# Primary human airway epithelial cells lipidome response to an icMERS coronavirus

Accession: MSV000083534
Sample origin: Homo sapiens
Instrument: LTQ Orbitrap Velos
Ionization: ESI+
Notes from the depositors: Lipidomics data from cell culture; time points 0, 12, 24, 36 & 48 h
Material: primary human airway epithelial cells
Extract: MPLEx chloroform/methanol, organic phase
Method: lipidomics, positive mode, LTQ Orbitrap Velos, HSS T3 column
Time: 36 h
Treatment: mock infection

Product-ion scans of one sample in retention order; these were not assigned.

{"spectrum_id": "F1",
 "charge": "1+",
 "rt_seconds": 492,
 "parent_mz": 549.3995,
 "peak_list": [[156.0955, 11], [174.1123, 22], [376.2889, 56], [531.4520, 100]]}

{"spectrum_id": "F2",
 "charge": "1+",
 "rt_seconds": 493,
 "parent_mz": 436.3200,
 "peak_list": [[376.2928, 23], [377.3347, 100], [378.2574, 12], [418.2268, 6]]}

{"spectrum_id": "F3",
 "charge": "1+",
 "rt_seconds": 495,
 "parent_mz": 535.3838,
 "peak_list": [[142.1226, 100], [160.1331, 68], [376.2595, 16]]}

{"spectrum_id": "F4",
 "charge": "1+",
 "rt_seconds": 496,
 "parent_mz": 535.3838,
 "peak_list": [[142.1245, 8], [160.1461, 14], [376.3223, 77], [376.9849, 4], [517.4207, 100], [518.0294, 5]]}

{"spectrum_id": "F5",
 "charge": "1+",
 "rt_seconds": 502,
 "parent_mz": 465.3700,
 "peak_list": [[375.4559, 4], [376.3137, 80], [377.2604, 88], [378.3159, 100], [402.3293, 7], [405.3120, 9], [419.3294, 5], [421.1095, 4], [447.3730, 23], [448.3655, 5]]}

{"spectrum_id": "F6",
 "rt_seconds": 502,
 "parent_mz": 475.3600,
 "peak_list": [[100.1121, 67], [376.2594, 100], [475.3636, 14]]}

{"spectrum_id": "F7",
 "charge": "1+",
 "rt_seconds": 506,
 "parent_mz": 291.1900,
 "peak_list": [[125.0710, 10], [126.0550, 12], [208.1444, 16], [209.1283, 100], [218.1286, 51], [274.1915, 18]]}

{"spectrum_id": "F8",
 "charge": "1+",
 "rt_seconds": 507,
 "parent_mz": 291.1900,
 "peak_list": [[123.0431, 8], [127.0776, 5], [149.1280, 27], [167.0848, 5], [177.0854, 5], [179.1590, 6], [189.1818, 7], [203.1799, 8], [207.1597, 9], [209.1201, 100], [217.0861, 5], [218.1473, 11], [231.1009, 35], [233.1699, 8], [235.1234, 10], [245.2515, 16], [249.2232, 5], [255.2359, 10], [263.2019, 15], [273.2087, 95], [274.1860, 46], [275.2308, 11]]}

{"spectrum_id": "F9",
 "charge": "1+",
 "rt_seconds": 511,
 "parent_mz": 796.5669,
 "peak_list": [[376.2500, 18], [398.6603, 32], [399.3967, 39], [401.9164, 15], [421.4312, 100], [504.7522, 20], [605.7240, 27], [613.1508, 22], [694.4524, 17], [714.2690, 18], [714.9595, 19], [723.4780, 20], [724.4214, 19], [725.3857, 17], [736.7480, 34], [752.6182, 18], [761.3865, 24], [774.9894, 17], [777.2078, 20], [778.0999, 51], [779.5272, 31], [787.6166, 25]]}

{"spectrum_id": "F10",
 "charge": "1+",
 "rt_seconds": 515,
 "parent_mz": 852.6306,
 "peak_list": [[414.2429, 15], [477.1873, 33], [487.3945, 12], [545.3347, 10], [562.2406, 11], [661.8444, 14], [723.5554, 12], [733.3574, 12], [734.7266, 15], [752.9384, 16], [754.7434, 12], [759.3523, 10], [762.5881, 13], [765.7261, 100], [767.5736, 12], [789.0935, 22], [789.7073, 24], [792.5658, 37], [806.5891, 11], [834.4650, 23], [835.4712, 33], [844.5248, 14]]}

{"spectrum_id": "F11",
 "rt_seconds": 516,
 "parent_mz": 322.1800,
 "peak_list": [[151.0836, 6], [157.1844, 4], [191.1995, 4], [198.1777, 5], [220.1745, 8], [238.1768, 38], [249.1147, 4], [259.2784, 5], [261.2319, 6], [266.2557, 89], [279.1915, 7], [292.1607, 8], [294.3146, 7], [303.3216, 33], [304.2500, 100], [305.2487, 29]]}

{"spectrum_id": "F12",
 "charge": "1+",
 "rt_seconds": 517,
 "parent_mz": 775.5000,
 "peak_list": [[398.2411, 59], [399.2444, 100], [400.2471, 57]]}

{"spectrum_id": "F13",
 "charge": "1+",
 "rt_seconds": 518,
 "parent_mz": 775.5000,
 "peak_list": [[398.2401, 58], [399.2451, 100], [400.2285, 59], [400.8795, 4]]}

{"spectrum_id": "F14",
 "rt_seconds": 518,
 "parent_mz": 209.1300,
 "peak_list": [[57.0423, 64], [85.1129, 5], [125.0161, 21], [126.0036, 100], [135.1510, 5], [149.0579, 10], [151.1440, 9], [153.1460, 5], [163.1012, 5], [167.1824, 7], [191.0963, 56], [192.1012, 11]]}

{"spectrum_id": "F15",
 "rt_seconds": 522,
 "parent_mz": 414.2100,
 "peak_list": [[181.1941, 6], [239.2679, 6], [256.1628, 5], [269.0017, 6], [278.2605, 7], [281.2580, 5], [294.2123, 5], [295.2926, 8], [312.2179, 8], [330.3622, 9], [338.3321, 6], [351.3678, 9], [353.3038, 11], [354.2861, 17], [355.2860, 16], [356.3340, 5], [379.4498, 19], [382.3481, 6], [395.4237, 16], [396.3279, 70], [397.2770, 100], [399.0906, 5]]}

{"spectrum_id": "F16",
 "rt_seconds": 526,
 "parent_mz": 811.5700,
 "peak_list": [[208.0371, 39], [376.4328, 27], [411.3552, 24], [435.3929, 39], [436.4149, 63], [441.7643, 28], [553.5759, 45], [622.9143, 26], [626.6600, 73], [671.4642, 89], [685.5416, 30], [713.6012, 26], [724.7740, 54], [726.4390, 78], [749.2089, 25], [750.7465, 35], [751.5383, 67], [752.5825, 38], [765.6057, 24], [775.6517, 26], [779.9534, 50], [793.4468, 100]]}

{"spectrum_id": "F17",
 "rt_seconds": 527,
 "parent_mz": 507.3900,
 "peak_list": [[132.0743, 100], [376.3078, 18], [377.2486, 4], [395.2850, 9], [407.2923, 5], [420.3101, 12], [447.2689, 8], [449.2022, 13], [475.4479, 8], [489.3059, 22], [490.2888, 6]]}

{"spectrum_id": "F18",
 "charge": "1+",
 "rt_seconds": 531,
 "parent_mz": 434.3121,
 "peak_list": [[334.8955, 6], [363.4095, 4], [374.3288, 4], [376.2706, 100], [377.3717, 12], [381.3609, 27], [389.3523, 7], [399.4227, 5], [406.2908, 5], [416.4827, 36]]}

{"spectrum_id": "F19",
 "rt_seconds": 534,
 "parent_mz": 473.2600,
 "peak_list": [[102.0600, 14], [103.1408, 14], [123.0938, 10], [283.2731, 15], [353.4220, 14], [357.2872, 14], [371.1531, 14], [374.2944, 98], [376.2947, 11], [398.3420, 10], [399.3613, 17], [411.3458, 13], [412.4234, 12], [413.3210, 44], [414.7668, 10], [415.4356, 33], [417.2032, 15], [425.4663, 26], [426.3589, 20], [454.6757, 36], [455.3577, 100], [456.3174, 58]]}

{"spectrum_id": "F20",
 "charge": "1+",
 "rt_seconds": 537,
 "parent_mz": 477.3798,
 "peak_list": [[102.1269, 100], [376.3255, 63], [377.3291, 33], [378.3294, 9], [390.3985, 4], [419.4803, 4], [459.3707, 8], [460.2919, 4]]}

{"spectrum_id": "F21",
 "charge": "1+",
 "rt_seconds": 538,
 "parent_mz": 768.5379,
 "peak_list": [[278.1595, 18], [295.0976, 15], [393.3863, 18], [451.3016, 25], [485.2728, 16], [605.4999, 17], [640.2579, 18], [648.6774, 26], [667.6053, 17], [691.5114, 18], [705.3722, 20], [708.3851, 56], [710.4857, 32], [711.3746, 18], [716.7986, 20], [732.4321, 22], [736.3391, 17], [738.9530, 25], [750.7246, 100], [751.6292, 68], [752.5511, 21], [768.5369, 38]]}

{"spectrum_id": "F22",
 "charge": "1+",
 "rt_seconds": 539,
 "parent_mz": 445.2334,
 "peak_list": [[371.2498, 8], [385.2057, 8], [387.2322, 8], [410.3136, 7], [426.3445, 5], [427.2799, 24], [428.4408, 17], [429.0941, 100]]}

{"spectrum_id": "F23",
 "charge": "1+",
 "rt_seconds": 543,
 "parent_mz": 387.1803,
 "peak_list": [[97.0582, 4], [105.0734, 100], [119.0919, 5], [127.0450, 16], [145.0601, 5], [233.1877, 6], [263.0995, 19], [265.1416, 12], [281.1291, 48], [331.1962, 11], [369.2463, 16], [370.2668, 5]]}

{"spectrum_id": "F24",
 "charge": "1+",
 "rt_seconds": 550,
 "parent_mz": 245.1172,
 "peak_list": [[123.0786, 29], [145.0681, 5], [147.1611, 5], [149.1016, 27], [161.2108, 12], [162.1101, 13], [163.1474, 10], [173.1934, 8], [175.1167, 27], [186.1052, 5], [187.2410, 32], [189.1276, 62], [199.2129, 22], [201.1409, 36], [202.0980, 5], [203.1761, 60], [217.1786, 88], [227.1377, 100], [228.1444, 14]]}

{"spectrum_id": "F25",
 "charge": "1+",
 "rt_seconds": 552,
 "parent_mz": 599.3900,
 "peak_list": [[138.0658, 4], [166.1649, 4], [184.1476, 8], [210.1320, 12], [216.0999, 67], [224.1864, 21], [298.1762, 100], [302.1818, 33], [385.2959, 90], [416.2447, 60], [467.4054, 94], [538.4622, 7], [581.4477, 10]]}

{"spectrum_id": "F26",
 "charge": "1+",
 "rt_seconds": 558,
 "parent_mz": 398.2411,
 "peak_list": [[227.2146, 4], [271.2102, 7], [272.2981, 4], [281.1445, 5], [295.1435, 6], [310.3336, 10], [313.2018, 10], [323.0613, 5], [335.1602, 11], [338.3927, 19], [340.1061, 12], [342.1100, 4], [352.1084, 6], [362.1318, 11], [363.1474, 20], [366.3140, 5], [379.4512, 9], [380.3578, 100], [381.2145, 72]]}

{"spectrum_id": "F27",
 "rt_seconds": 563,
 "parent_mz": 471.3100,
 "peak_list": [[184.1352, 5], [302.1950, 8], [331.1797, 17], [371.2269, 100], [415.2562, 4], [424.3343, 16], [453.3082, 7]]}

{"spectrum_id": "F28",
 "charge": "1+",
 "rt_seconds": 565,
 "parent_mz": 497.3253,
 "peak_list": [[253.2916, 4], [283.2734, 6], [309.1941, 5], [365.2930, 7], [379.2942, 4], [391.2802, 4], [399.1738, 7], [409.3840, 6], [410.3008, 100], [421.3040, 4], [423.4236, 5], [437.1453, 17], [439.4205, 20], [451.3095, 6], [453.2976, 5], [465.5448, 6], [478.6688, 7], [479.3613, 37], [480.3278, 8]]}

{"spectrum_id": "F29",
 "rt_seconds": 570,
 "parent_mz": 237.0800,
 "peak_list": [[116.9681, 66], [134.9786, 9], [195.0359, 100], [219.1377, 4], [237.0822, 7]]}

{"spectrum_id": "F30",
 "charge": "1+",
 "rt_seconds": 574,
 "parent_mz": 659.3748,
 "peak_list": [[265.2012, 12], [337.2374, 14], [393.1585, 14], [397.1962, 15], [457.2726, 18], [497.3537, 12], [519.3481, 16], [547.5094, 33], [574.2523, 20], [583.3977, 14], [585.7318, 11], [588.1362, 11], [599.3306, 44], [601.5580, 28], [602.4882, 13], [615.0222, 13], [615.6824, 18], [616.7171, 11], [623.4135, 27], [640.6838, 11], [641.4417, 100], [642.3547, 46]]}

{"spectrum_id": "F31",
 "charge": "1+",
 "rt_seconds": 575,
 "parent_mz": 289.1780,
 "peak_list": [[149.0618, 11], [151.1496, 7], [167.1762, 7], [189.0885, 4], [203.0963, 5], [205.2264, 4], [215.0789, 5], [219.1139, 5], [229.1434, 17], [231.1579, 7], [233.0886, 6], [243.1499, 16], [245.2352, 7], [247.2170, 9], [253.2592, 4], [261.1928, 14], [271.1401, 100], [272.1904, 7]]}

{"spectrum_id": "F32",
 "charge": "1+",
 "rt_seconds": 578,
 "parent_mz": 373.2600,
 "peak_list": [[316.2442, 4], [317.1025, 100], [355.2316, 23], [356.2320, 10]]}

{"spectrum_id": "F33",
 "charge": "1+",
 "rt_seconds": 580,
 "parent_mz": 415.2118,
 "peak_list": [[119.0490, 100], [120.0507, 58], [127.0810, 7], [133.0011, 7], [278.1740, 6], [279.1517, 8], [280.2085, 9], [295.2260, 18], [296.2447, 30], [297.2578, 7], [300.3076, 7], [304.2993, 6], [332.3000, 14], [339.1087, 7], [353.2901, 7], [356.4116, 8], [358.2663, 10], [371.2759, 11], [374.1986, 37], [381.3378, 12], [398.2814, 38], [399.2943, 45]]}

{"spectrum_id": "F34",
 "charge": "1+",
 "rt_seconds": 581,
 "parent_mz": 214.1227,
 "peak_list": [[98.1280, 15], [114.0601, 11], [131.1401, 5], [140.0574, 10], [153.1363, 51], [155.1281, 8], [156.1792, 18], [157.1302, 8], [158.0693, 62], [171.0888, 13], [172.1969, 12], [172.9065, 17], [178.1636, 8], [179.1725, 6], [180.0451, 4], [196.1593, 100], [197.2459, 51]]}

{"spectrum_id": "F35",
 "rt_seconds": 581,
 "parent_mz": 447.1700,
 "peak_list": [[259.0128, 7], [335.0442, 15], [391.1066, 100], [447.1690, 15]]}

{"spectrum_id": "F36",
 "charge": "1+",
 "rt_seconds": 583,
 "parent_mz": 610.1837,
 "peak_list": [[149.0446, 18], [167.0551, 5], [221.0838, 25], [239.0944, 16], [281.0510, 13], [285.0092, 33], [299.0615, 22], [344.9758, 6], [355.0694, 100], [400.9836, 11], [415.0357, 9], [418.9944, 8]]}

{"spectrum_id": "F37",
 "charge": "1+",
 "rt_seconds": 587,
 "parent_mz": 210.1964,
 "peak_list": [[138.0979, 100], [153.1157, 21], [175.1262, 7], [192.1557, 33]]}

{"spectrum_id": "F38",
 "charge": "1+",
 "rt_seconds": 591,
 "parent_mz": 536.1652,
 "peak_list": [[142.1224, 7], [149.0446, 52], [160.1328, 4], [167.0551, 18], [221.0838, 12], [223.0628, 11], [225.0420, 4], [239.0943, 7], [281.0507, 63], [299.0613, 100], [341.0173, 9], [344.9760, 21], [359.0282, 17], [415.0359, 47]]}

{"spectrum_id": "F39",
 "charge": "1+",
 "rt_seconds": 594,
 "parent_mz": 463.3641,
 "peak_list": [[275.0078, 12], [351.0377, 7], [376.2597, 100], [407.1016, 36]]}

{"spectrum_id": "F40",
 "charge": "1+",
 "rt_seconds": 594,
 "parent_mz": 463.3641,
 "peak_list": [[376.2642, 100], [403.1946, 5], [407.0959, 71], [445.2969, 12], [446.1516, 11], [463.3672, 10]]}

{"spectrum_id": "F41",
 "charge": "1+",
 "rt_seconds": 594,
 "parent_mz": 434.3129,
 "peak_list": [[249.1592, 18], [350.2433, 72], [376.2589, 31], [398.3123, 7], [416.2902, 100]]}

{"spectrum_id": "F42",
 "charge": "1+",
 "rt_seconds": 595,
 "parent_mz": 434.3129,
 "peak_list": [[376.3931, 13], [389.3147, 6], [398.3455, 10], [416.3384, 100], [417.2093, 5]]}

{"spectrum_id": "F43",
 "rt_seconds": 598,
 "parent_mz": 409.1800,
 "peak_list": [[140.1120, 5], [185.2008, 8], [243.1124, 6], [292.2600, 5], [305.2035, 5], [306.3179, 7], [307.2634, 8], [321.3171, 7], [326.2942, 10], [327.1953, 58], [331.3151, 5], [335.2753, 9], [336.2753, 44], [349.3525, 14], [350.3524, 5], [351.3704, 6], [363.3719, 10], [373.3884, 9], [374.3770, 12], [390.2873, 32], [391.3439, 74], [392.2896, 100]]}

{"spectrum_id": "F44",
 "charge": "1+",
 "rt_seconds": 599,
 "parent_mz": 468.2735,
 "peak_list": [[143.1389, 9], [163.1397, 7], [220.9426, 11], [351.2829, 8], [365.3872, 6], [367.0225, 17], [383.1781, 17], [392.1548, 7], [405.3626, 14], [406.3353, 15], [407.2307, 9], [408.4115, 23], [410.3510, 60], [411.1851, 12], [412.2198, 9], [422.3770, 7], [423.4440, 7], [433.4546, 24], [438.1079, 7], [450.3011, 100], [451.3148, 67], [452.2972, 10]]}

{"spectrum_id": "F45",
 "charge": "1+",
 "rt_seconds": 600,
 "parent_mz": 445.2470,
 "peak_list": [[253.2396, 7], [277.1859, 6], [299.2731, 4], [311.2181, 4], [323.2561, 4], [325.2180, 6], [371.3359, 8], [385.0669, 8], [389.3596, 6], [399.1345, 6], [401.3878, 7], [403.4280, 4], [409.2879, 9], [427.2557, 26], [428.1765, 20], [429.1500, 100], [429.9088, 9]]}

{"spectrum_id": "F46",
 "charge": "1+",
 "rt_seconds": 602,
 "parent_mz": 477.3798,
 "peak_list": [[102.1171, 100], [250.2079, 5], [376.2881, 60], [377.2907, 25], [378.3944, 9], [417.1293, 4], [459.3456, 22], [460.3270, 12]]}

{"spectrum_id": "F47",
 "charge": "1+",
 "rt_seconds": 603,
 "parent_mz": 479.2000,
 "peak_list": [[102.1031, 5], [367.1064, 4], [423.1881, 100], [447.2579, 15], [461.3235, 7]]}

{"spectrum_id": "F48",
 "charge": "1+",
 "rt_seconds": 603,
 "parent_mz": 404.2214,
 "peak_list": [[292.2018, 30], [293.1856, 5], [302.1863, 15], [320.1971, 12], [376.2594, 100]]}

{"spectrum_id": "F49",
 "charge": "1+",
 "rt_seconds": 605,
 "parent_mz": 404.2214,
 "peak_list": [[302.2304, 10], [376.3211, 100], [386.2994, 12], [387.2735, 13]]}

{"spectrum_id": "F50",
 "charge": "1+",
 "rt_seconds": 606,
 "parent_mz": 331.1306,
 "peak_list": [[83.0213, 10], [175.0339, 56], [181.0222, 7], [209.1366, 4], [227.0439, 7], [231.0944, 38], [275.1318, 100], [313.2552, 21]]}

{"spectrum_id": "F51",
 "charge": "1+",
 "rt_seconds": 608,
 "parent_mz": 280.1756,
 "peak_list": [[89.0382, 40], [145.0270, 100], [151.0032, 22], [205.0207, 4], [206.1123, 10], [207.0507, 25], [261.2666, 6], [262.3065, 15], [263.1323, 72]]}

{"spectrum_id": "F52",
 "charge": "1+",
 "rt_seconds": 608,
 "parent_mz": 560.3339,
 "peak_list": [[98.0963, 8], [100.1125, 5], [119.0493, 31], [120.0525, 10], [156.1383, 100], [171.1479, 5], [174.1489, 46], [184.1695, 4], [185.1642, 5], [423.1417, 10], [424.1455, 26], [448.3310, 5]]}

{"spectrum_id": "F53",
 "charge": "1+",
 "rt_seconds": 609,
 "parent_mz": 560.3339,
 "peak_list": [[156.1017, 40], [174.0906, 100], [424.1978, 6], [542.3405, 65], [543.3914, 8]]}

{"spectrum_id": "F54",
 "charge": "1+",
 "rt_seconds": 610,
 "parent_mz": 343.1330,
 "peak_list": [[104.9869, 45], [221.0657, 21], [223.0567, 100], [325.1257, 8]]}

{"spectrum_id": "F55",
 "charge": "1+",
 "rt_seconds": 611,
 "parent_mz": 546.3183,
 "peak_list": [[142.1225, 100], [160.1331, 31], [170.1625, 7], [171.1490, 97]]}

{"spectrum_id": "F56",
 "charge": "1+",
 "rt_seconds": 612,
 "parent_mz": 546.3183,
 "peak_list": [[142.0333, 36], [160.0543, 76], [170.1344, 4], [171.0913, 24], [376.2953, 5], [488.3318, 5], [511.1544, 7], [528.3126, 100], [529.3777, 13]]}

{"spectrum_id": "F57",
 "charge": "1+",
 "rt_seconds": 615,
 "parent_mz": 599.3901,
 "peak_list": [[159.0018, 4], [166.1022, 4], [184.1068, 56], [216.0578, 66], [298.1356, 100], [298.7551, 5], [302.1840, 31], [324.0270, 4], [385.2775, 19], [459.3008, 11], [460.4770, 9], [467.3866, 41], [499.3268, 87], [539.0842, 7]]}

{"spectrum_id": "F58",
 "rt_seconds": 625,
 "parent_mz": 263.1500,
 "peak_list": [[105.0959, 6], [113.1487, 6], [132.0862, 34], [135.1328, 9], [137.1375, 6], [141.0838, 100], [149.0591, 16], [161.1843, 4], [175.1513, 5], [177.1958, 5], [179.1360, 5], [189.2022, 5], [203.1335, 12], [205.1885, 9], [207.2540, 9], [217.1718, 18], [221.2141, 6], [227.2479, 6], [235.1801, 11], [244.2499, 10], [245.1793, 98], [245.9691, 5]]}

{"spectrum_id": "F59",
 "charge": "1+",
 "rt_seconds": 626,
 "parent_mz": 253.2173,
 "peak_list": [[137.1564, 4], [138.1069, 16], [139.0932, 8], [154.1453, 4], [178.2223, 6], [180.2247, 9], [181.2239, 17], [193.1982, 5], [195.1665, 9], [196.1870, 28], [197.1102, 6], [207.2083, 7], [211.0399, 10], [217.2302, 26], [235.2256, 100], [236.1689, 20]]}

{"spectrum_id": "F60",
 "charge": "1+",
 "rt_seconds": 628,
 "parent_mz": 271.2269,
 "peak_list": [[149.1463, 5], [197.1641, 7], [201.2298, 5], [211.2083, 14], [215.2499, 14], [225.2608, 9], [229.2447, 11], [235.2659, 10], [236.2284, 5], [243.1487, 18], [253.2307, 100], [254.3139, 20]]}

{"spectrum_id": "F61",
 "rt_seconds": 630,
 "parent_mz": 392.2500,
 "peak_list": [[308.1971, 100], [374.2439, 54], [392.2543, 58]]}

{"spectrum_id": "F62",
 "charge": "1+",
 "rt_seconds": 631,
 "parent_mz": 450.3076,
 "peak_list": [[308.1971, 54], [374.2435, 34], [376.2595, 5], [377.2636, 14], [392.2539, 100], [450.3131, 9]]}

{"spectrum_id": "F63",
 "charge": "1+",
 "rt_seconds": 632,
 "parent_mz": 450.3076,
 "peak_list": [[376.4185, 12], [377.2864, 9], [392.3094, 100], [432.1859, 11], [433.2709, 6]]}
